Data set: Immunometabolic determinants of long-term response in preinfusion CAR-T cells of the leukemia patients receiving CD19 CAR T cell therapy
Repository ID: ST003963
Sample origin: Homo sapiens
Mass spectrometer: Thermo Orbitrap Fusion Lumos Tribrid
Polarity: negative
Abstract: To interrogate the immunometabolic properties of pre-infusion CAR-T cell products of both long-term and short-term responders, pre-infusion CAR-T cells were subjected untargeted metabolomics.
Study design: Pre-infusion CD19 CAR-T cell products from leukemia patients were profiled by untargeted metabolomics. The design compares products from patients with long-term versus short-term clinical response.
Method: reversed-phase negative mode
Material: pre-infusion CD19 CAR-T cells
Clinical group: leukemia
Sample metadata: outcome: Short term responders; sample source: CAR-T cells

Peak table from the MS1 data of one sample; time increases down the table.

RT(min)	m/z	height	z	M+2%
0.10	376.8516	6.0e4	-	-
0.10	652.6672	5.7e4	-	-
0.10	279.8614	5.6e4	-	-
0.10	916.5156	5.4e4	1	-
0.10	115.0151	5.3e4	-	-
0.10	117.0558	5.2e4	-	-
0.10	666.6553	5.2e4	-	-
0.11	340.8360	3.9e5	1	-
0.11	144.9435	3.6e5	-	-
0.11	340.8551	3.5e5	1	-
0.11	362.8758	3.1e5	-	-
0.11	672.6552	2.8e5	1	33
0.11	386.8417	2.5e5	1	19
0.11	486.7865	2.5e5	-	-
0.11	404.8467	2.3e5	1	22
0.11	667.6535	2.3e5	-	-
0.11	567.7277	2.2e5	1	37
0.11	182.8970	1.9e5	-	-
0.11	486.7663	1.9e5	1	-
0.11	292.8693	1.7e5	-	-
0.11	544.6913	1.4e5	1	51
0.11	671.6495	1.3e5	-	-
0.11	202.4758	1.3e5	-	-
0.11	298.8353	1.2e5	-	-
0.11	918.5113	1.2e5	1	42
0.11	434.8057	1.2e5	-	-
0.11	669.6539	1.1e5	-	-
0.11	670.6581	1.0e5	-	-
0.11	478.7776	9.9e4	-	-
0.11	768.6378	9.7e4	1	-
0.11	138.9071	9.5e4	-	-
0.11	324.8351	9.0e4	-	-
0.11	105.9360	8.9e4	-	-
0.11	467.8027	8.9e4	-	-
0.11	141.0307	8.5e4	-	-
0.11	517.7799	8.5e4	-	-
0.11	704.6481	8.5e4	1	48
0.11	196.8951	8.4e4	-	-
0.11	550.7282	8.1e4	-	-
0.11	620.7119	8.1e4	1	-
